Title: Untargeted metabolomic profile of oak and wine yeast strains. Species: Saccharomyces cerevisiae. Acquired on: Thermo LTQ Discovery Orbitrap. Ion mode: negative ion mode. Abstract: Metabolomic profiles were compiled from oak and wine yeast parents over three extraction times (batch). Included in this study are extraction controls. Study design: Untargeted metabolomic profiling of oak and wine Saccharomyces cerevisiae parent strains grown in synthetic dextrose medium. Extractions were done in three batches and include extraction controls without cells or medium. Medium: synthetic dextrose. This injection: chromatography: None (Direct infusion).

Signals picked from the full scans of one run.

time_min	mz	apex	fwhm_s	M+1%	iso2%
0.05	326.602	8.5e4	2	-	-
0.05	164.074	8.1e4	7	-	-
0.05	164.092	5.2e4	4	-	-
0.05	326.615	2.1e5	3	-	-
0.07	655.681	1.0e5	3	-	-
0.08	96.960	4.3e6	1	-	-
0.08	656.648	1.9e5	3	-	-
0.08	164.067	1.4e5	4	-	-
0.08	72.919	9.9e4	3	-	-
0.09	656.190	3.4e5	4	-	-
0.09	314.864	1.1e5	4	-	-
0.09	164.143	7.4e4	2	-	-
0.09	164.130	7.3e4	2	-	-
0.09	164.158	7.1e4	3	-	-
0.09	259.022	6.6e4	3	-	-
0.09	72.934	6.2e4	5	-	-
0.09	72.950	5.9e4	7	-	-
0.09	338.988	5.9e4	2	-	-
0.09	72.953	5.8e4	8	-	-
0.09	72.962	3.8e4	4	-	-
0.10	656.202	2.9e5	7	-	-
0.10	656.387	2.3e5	3	-	-
0.10	72.946	6.2e4	4	-	-
0.10	72.961	3.8e4	3	-	-
0.10	656.434	1.9e5	3	-	-
0.10	164.043	8.4e4	3	-	-
0.10	164.135	8.2e4	5	-	-
0.10	164.152	5.0e4	8	-	-
0.10	306.076	4.3e4	2	-	-
0.10	81.654	2.4e4	5	-	-
0.11	96.960	9.0e6	3	-	-
0.11	72.964	7.8e4	4	-	-
0.11	72.954	6.2e4	4	-	-
0.11	72.968	4.5e4	4	-	-
0.11	72.977	3.1e4	4	-	-
0.11	72.974	2.6e4	5	-	-
0.12	656.046	4.6e5	3	-	-
0.12	655.961	3.4e5	2	126	-
0.12	421.226	1.2e5	12	-	-
0.12	314.878	4.3e4	4	-	-
0.12	87.266	2.6e4	14	-	-
0.13	72.888	7.4e4	6	-	-
0.13	428.818	2.6e4	3	-	-
0.14	466.773	8.7e4	5	-	-
0.14	72.906	7.0e4	6	-	-
0.14	164.190	6.6e4	4	-	-
0.14	72.938	4.4e4	8	-	-
0.14	656.449	4.3e5	3	-	-
0.14	656.335	2.4e5	3	-	-
0.14	164.127	8.4e4	2	-	-
0.14	97.960	7.8e4	9	-	-
0.14	72.943	7.4e4	2	-	-
0.14	164.070	6.9e4	4	-	-
0.14	72.951	6.3e4	6	-	-
0.14	164.046	6.2e4	3	-	-
0.14	143.108	4.2e4	6	-	-
0.14	254.220	3.5e4	5	-	-
0.14	218.905	3.0e4	9	-	-
0.15	79.958	1.2e6	7	-	-
0.15	216.909	3.4e5	9	-	-
0.15	326.607	2.2e5	2	-	-
0.15	330.851	2.1e5	7	-	-
0.15	352.833	1.2e5	7	-	-
0.15	504.729	1.1e5	7	-	-
0.15	164.078	1.0e5	3	-	-
0.15	164.055	9.0e4	2	-	-
0.15	271.228	7.3e4	8	-	-
0.15	339.200	3.9e4	6	-	-
0.15	130.088	3.7e4	9	-	-
0.16	96.960	1.1e7	5	-	-
0.16	194.928	2.1e6	6	-	-
0.16	227.202	7.8e5	8	13	-
0.16	89.025	4.8e5	14	-	-
0.16	368.807	4.0e5	7	-	-
0.16	91.040	1.9e5	8	-	-
0.16	59.014	1.5e5	14	-	-
0.16	281.248	1.4e5	9	30	-
0.16	234.878	1.4e5	7	-	-
0.16	171.139	1.1e5	7	-	-
0.16	163.992	9.4e4	8	-	-
0.16	102.056	9.0e4	12	-	-
0.16	370.804	8.3e4	9	-	-
0.16	87.009	8.1e4	14	-	-
0.16	233.883	3.0e4	6	-	-
0.17	656.081	3.6e5	5	-	-
0.17	656.415	1.8e5	4	-	-
0.17	119.035	1.7e5	14	-	-
0.17	253.217	1.6e5	8	-	-
0.17	311.168	1.6e5	11	-	-
0.17	164.013	7.8e4	3	-	-
0.17	195.927	3.9e4	3	-	-
0.18	232.883	2.4e6	8	-	-
0.18	98.956	4.6e5	9	-	-
0.18	71.014	2.4e5	14	-	-
0.18	196.923	1.6e5	7	-	-
0.18	325.184	1.4e5	11	-	-
0.18	206.937	1.3e5	10	-	-
0.18	85.030	1.3e5	13	-	-
0.18	265.148	8.3e4	11	-	-
0.18	98.965	7.6e4	9	-	-
0.18	164.035	7.5e4	4	-	-
0.18	199.170	7.2e4	7	-	-
0.18	297.153	6.4e4	9	-	-
0.18	163.938	6.1e4	4	-	-
0.18	506.726	4.8e4	4	-	-
0.18	180.060	3.7e4	11	-	-
0.18	215.033	3.5e4	5	-	-
0.18	655.652	2.2e5	2	-	-
0.18	326.617	2.1e5	5	-	-
0.18	78.959	1.2e5	14	-	-
0.18	163.949	1.1e5	4	-	-
0.18	224.948	1.0e5	13	-	-
0.18	234.883	9.6e4	8	-	-
0.18	254.958	8.3e4	10	-	-
0.18	163.928	6.9e4	7	-	-
0.18	655.286	5.5e4	2	-	-
0.18	72.862	5.4e4	4	-	-
0.18	488.755	4.4e4	6	-	-
0.18	81.953	3.9e4	8	-	-
0.18	485.860	3.8e4	4	-	-
0.18	434.928	3.6e4	4	-	-
0.19	194.937	5.7e5	6	-	-
0.19	655.905	3.6e5	9	-	-
0.19	655.690	2.7e5	6	-	-
0.19	164.009	9.2e4	7	-	-
0.19	163.968	8.7e4	9	-	-
0.19	163.914	7.5e4	4	-	-
0.19	72.862	7.3e4	7	-	-
0.19	72.864	7.1e4	4	-	-
0.19	72.865	6.2e4	5	-	-
0.19	72.854	5.1e4	3	-	-
0.19	72.868	5.0e4	7	-	-
0.19	143.108	4.3e4	14	-	-
0.19	216.919	4.1e4	9	-	-
0.19	72.847	3.7e4	9	-	-
0.19	196.932	2.2e4	6	-	-
0.20	655.482	1.9e5	3	-	-
0.20	655.443	1.7e5	3	-	-
0.20	326.601	1.1e5	3	-	-
0.20	163.942	8.6e4	6	-	-
0.20	163.958	8.5e4	4	-	-
0.20	163.924	7.7e4	4	-	-
0.20	72.857	6.9e4	2	-	-
0.20	163.901	5.6e4	4	-	-
0.20	72.849	5.2e4	13	-	-
0.20	163.885	4.7e4	10	-	-
0.20	306.076	4.0e4	6	-	-
0.20	310.012	3.9e4	6	-	-
0.20	72.843	3.7e4	4	-	-
0.21	655.826	4.3e5	4	-	-
0.21	655.867	3.3e5	3	-	-
0.21	314.979	2.1e5	9	-	-
0.21	450.902	1.5e5	8	-	-
0.21	72.876	7.8e4	6	-	-
0.21	272.056	7.6e4	5	-	-
0.21	406.763	7.5e4	6	-	-
0.21	164.037	6.6e4	2	-	-
0.21	164.006	5.7e4	2	-	-
0.21	178.963	4.2e4	6	-	-
0.21	281.969	3.8e4	4	-	-
0.22	277.023	4.2e5	6	-	-
0.22	655.509	1.7e5	4	-	-
0.22	495.042	1.4e5	12	-	-
0.22	143.035	1.1e5	11	-	-
0.22	655.394	8.1e4	5	-	-
0.22	356.960	2.5e4	3	-	-
0.22	232.893	2.8e5	9	-	-
0.22	326.607	1.2e5	3	-	-
0.22	655.356	9.2e4	5	-	-
0.22	132.030	7.1e4	7	-	-
0.22	72.854	6.7e4	11	-	-
0.22	131.035	6.0e4	14	-	-
0.22	163.878	5.7e4	4	-	-
0.22	163.908	5.5e4	5	-	-
0.22	72.833	3.8e4	4	-	-
0.22	163.894	3.2e4	5	-	-
0.22	72.840	3.1e4	5	-	-
0.22	114.056	2.1e4	4	-	-
0.23	96.960	5.2e6	4	-	-
0.23	656.258	5.0e5	3	-	-
0.23	164.056	1.5e5	3	-	-
0.23	270.839	1.3e5	7	-	-
0.23	254.865	4.4e4	4	-	-
0.24	146.046	2.5e5	9	-	-
0.24	307.195	1.5e5	7	-	-
0.24	174.089	1.0e5	9	-	-
0.24	293.179	5.2e4	9	-	-
0.24	308.795	4.7e4	6	-	-
0.24	699.638	4.0e4	4	-	-
0.24	354.152	4.0e4	5	-	-
0.24	83.014	3.1e4	7	-	-
0.24	115.040	2.8e4	4	-	-
0.25	277.033	3.9e5	7	-	-
0.25	359.119	2.5e5	7	-	-
0.25	656.468	1.9e5	3	-	-
0.25	134.916	1.6e5	12	-	-
0.25	156.991	1.1e5	7	-	-
0.25	164.066	7.1e4	2	-	-
0.25	326.644	6.9e4	3	-	-
0.25	72.927	6.7e4	5	-	-
0.25	72.915	5.9e4	8	-	-
0.25	244.893	4.9e4	8	-	-
0.25	397.075	4.6e4	7	-	-
0.25	72.948	2.9e4	6	-	-
0.26	656.403	2.3e5	2	-	-
0.26	656.603	1.3e5	6	-	-
0.26	131.083	1.2e5	15	-	-
0.26	325.125	1.1e5	6	-	-
0.26	164.049	8.5e4	6	-	-
0.26	164.082	7.2e4	4	-	-
0.26	194.947	7.0e4	11	-	-
0.26	164.105	5.6e4	3	-	-
0.26	72.932	5.1e4	2	-	-
0.26	164.090	4.9e4	4	-	-
0.26	72.930	4.8e4	4	-	-
0.26	488.857	4.4e4	4	-	-
0.26	337.205	3.6e4	4	-	-
0.26	81.655	2.8e4	6	-	-
0.26	145.062	2.9e5	14	-	-
0.26	656.333	8.9e4	4	-	-
0.26	72.872	6.9e4	4	-	-
0.26	184.002	6.6e4	9	-	-
0.26	195.562	5.9e4	10	-	-
0.26	270.849	4.6e4	8	-	-
0.26	280.985	3.7e4	4	-	-
0.27	163.997	9.3e4	4	-	-
0.27	163.975	8.9e4	13	-	-
0.27	72.882	7.5e4	8	-	-
0.27	314.988	5.7e4	6	-	-
0.27	73.030	4.0e4	3	-	-
0.27	254.967	3.8e4	4	-	-
0.28	179.056	5.2e5	13	-	-
0.28	101.025	4.6e5	15	-	-
0.28	656.056	4.2e5	4	-	-
0.28	656.522	1.5e5	5	-	-
0.28	168.991	8.4e4	7	-	-
0.28	72.916	7.0e4	6	-	-
0.28	232.902	5.4e4	12	-	-
0.28	183.018	4.2e4	5	-	-
0.28	157.123	3.5e4	7	-	-
0.28	139.017	2.6e4	3	-	-
0.28	199.170	2.3e4	3	-	-
0.29	113.025	4.0e5	14	-	-
0.29	128.036	2.3e5	16	-	-
0.29	157.064	1.6e5	13	-	-
0.29	72.866	8.6e4	4	-	-
0.29	158.970	7.5e4	10	-	-
0.29	217.012	7.1e4	6	-	-
0.29	326.594	5.1e4	4	-	-
0.29	72.844	4.1e4	14	-	-
0.29	307.084	3.6e4	5	-	-
0.29	94.981	2.7e4	2	-	-
0.30	367.105	3.3e5	8	15	-
0.30	656.214	3.0e5	6	-	-
0.30	164.022	9.4e4	5	-	-
0.30	366.108	9.0e4	6	-	-
0.30	164.041	8.9e4	5	-	-
0.30	95.014	8.3e4	14	-	-
0.30	72.895	8.2e4	5	-	-
0.30	163.972	7.9e4	6	-	-
0.30	352.935	7.9e4	7	-	-
0.30	679.525	5.7e4	3	-	-
0.30	351.221	5.0e4	20	-	-
0.30	419.507	3.4e4	4	-	-
0.30	127.052	2.7e4	2	-	-
0.30	655.475	2.5e5	2	-	-
0.30	125.025	4.1e4	18	-	-
0.30	395.247	3.3e4	5	-	-
0.31	656.097	4.3e5	7	-	-
0.31	656.430	1.1e5	3	-	-
0.31	163.991	8.9e4	12	-	-
0.31	72.884	6.6e4	5	-	-
0.31	72.878	5.5e4	7	-	-
0.31	126.981	2.8e4	3	-	-
0.32	655.980	3.7e5	5	-	-
0.32	164.000	9.8e4	3	-	-
0.32	272.828	6.2e4	11	-	-
0.32	785.410	4.5e4	4	-	-
0.32	256.854	3.3e4	2	-	-
0.32	81.657	2.6e4	6	-	-
0.33	72.896	5.8e4	7	-	-
0.34	655.659	2.0e5	3	-	-
0.34	655.291	1.5e5	3	-	-
0.34	655.358	1.2e5	2	-	-
0.34	163.948	1.2e5	9	-	-
0.34	163.876	7.0e4	4	-	-
0.34	72.831	5.1e4	3	-	-
0.34	72.834	4.3e4	4	-	-
0.35	656.010	2.8e5	2	-	-
0.35	72.881	7.4e4	7	-	-
0.35	163.964	6.3e4	6	-	-
0.35	99.009	5.6e4	10	-	-
0.35	72.845	5.0e4	5	-	-
0.35	72.860	4.9e4	8	-	-
0.35	72.858	4.7e4	2	-	-
0.35	87.267	3.1e4	22	-	-
0.35	655.691	2.9e5	3	-	-
0.35	326.615	2.1e5	3	-	-
0.35	655.542	2.1e5	3	-	-
0.35	59.050	1.6e5	11	-	-
0.35	163.922	6.4e4	7	-	-
0.35	655.188	6.3e4	2	-	-
0.35	163.915	5.9e4	4	-	-
0.35	72.855	5.5e4	10	-	-
0.35	272.837	4.5e4	10	-	-
0.35	655.135	3.6e4	4	-	-
0.35	134.926	3.3e4	3	-	-
0.36	163.945	8.3e4	2	-	-
0.36	163.982	7.2e4	2	-	-
0.36	163.925	6.6e4	3	-	-
0.36	72.878	6.2e4	12	-	-
0.36	357.015	3.4e4	3	-	-
0.37	326.628	1.9e5	3	-	-
0.37	159.007	1.3e5	14	-	-
0.37	160.949	7.7e4	8	-	-
0.37	196.962	5.9e4	13	-	-
0.37	326.665	4.6e4	4	-	-
0.37	485.936	4.3e4	3	-	-
0.37	419.504	3.6e4	4	-	-
0.38	656.257	2.5e5	3	-	-
0.38	115.017	1.3e5	12	-	-
0.38	220.887	1.3e5	13	-	-
0.38	198.905	1.2e5	11	-	-
0.38	164.072	1.0e5	4	-	-
0.38	164.085	9.3e4	5	-	-
0.38	164.109	8.6e4	1	-	-
0.38	336.817	7.3e4	7	-	-
0.38	326.648	7.1e4	8	-	-
0.38	72.923	6.5e4	4	-	-
0.38	238.859	5.2e4	10	-	-
0.38	699.747	4.3e4	3	-	-
0.38	93.035	2.8e4	3	-	-
0.39	656.289	2.3e5	3	-	-
0.39	164.068	7.6e4	4	-	-
0.39	164.048	7.4e4	4	-	-
0.39	164.092	6.5e4	1	-	-
0.39	72.918	6.3e4	3	-	-
0.39	656.365	3.4e5	3	-	-
0.39	236.861	2.5e5	11	-	-
0.39	656.479	1.2e5	4	-	-
0.39	164.076	8.3e4	3	-	-
0.39	164.060	6.3e4	5	-	-
0.39	785.397	4.6e4	8	-	-
0.40	163.961	1.1e5	5	-	-
0.40	116.960	5.8e4	12	-	-
0.41	656.180	2.6e5	10	-	-
0.41	163.983	9.2e4	4	-	-
0.41	154.916	5.8e4	14	-	-
0.41	72.862	5.4e4	5	-	-
0.41	699.765	3.5e4	3	-	-
0.42	163.979	7.4e4	3	-	-
0.42	163.937	4.5e4	3	-	-
0.42	171.139	3.2e4	7	-	-
0.43	655.650	3.2e5	4	-	-
0.43	655.896	3.2e5	4	-	-
0.43	655.584	1.5e5	6	-	-
0.43	655.481	1.0e5	3	-	-
0.43	72.847	6.7e4	3	-	-
0.43	163.914	6.4e4	3	-	-
0.43	72.850	5.7e4	3	-	-
0.43	655.159	4.4e4	5	-	-
0.43	485.949	4.2e4	3	-	-
0.43	72.844	3.8e4	3	-	-
0.43	72.854	3.8e4	3	-	-
0.43	72.841	3.6e4	3	-	-
0.43	72.830	1.9e4	3	-	-
0.43	163.969	1.1e5	4	-	-
0.43	72.886	7.8e4	4	-	-
0.43	72.874	6.7e4	3	-	-
0.43	419.514	4.5e4	5	-	-
0.43	163.872	3.6e4	3	-	-
0.44	164.012	7.5e4	7	-	-
0.44	163.940	6.7e4	6	-	-
0.44	72.867	6.3e4	7	-	-
0.44	655.292	5.4e4	4	-	-
0.44	180.989	5.1e4	8	-	-
0.44	73.030	3.5e4	9	-	-
0.45	655.710	4.0e5	1	-	-
0.45	163.953	8.0e4	7	-	-
0.45	163.900	7.2e4	3	-	-
0.45	163.936	7.1e4	12	-	-
0.45	163.944	6.7e4	2	-	-
0.45	72.860	5.6e4	3	-	-
0.45	163.843	4.4e4	3	-	-
0.46	655.987	4.2e5	4	-	-
0.46	72.885	7.1e4	9	-	-
0.47	139.017	2.7e4	3	-	-
0.47	164.088	1.1e5	5	-	-
0.47	72.922	6.3e4	1	-	-
0.47	655.497	3.5e4	3	-	-
0.48	656.494	3.3e5	1	-	-
0.48	656.445	2.5e5	4	-	-
0.48	164.103	8.9e4	4	-	-
0.48	72.937	8.2e4	2	-	-
0.48	656.896	7.6e4	3	-	-
0.48	72.929	5.7e4	2	-	-
0.48	164.093	5.5e4	2	-	-
0.48	164.149	5.3e4	2	-	-
0.48	72.949	3.7e4	2	-	-
0.48	81.656	3.6e4	5	-	-
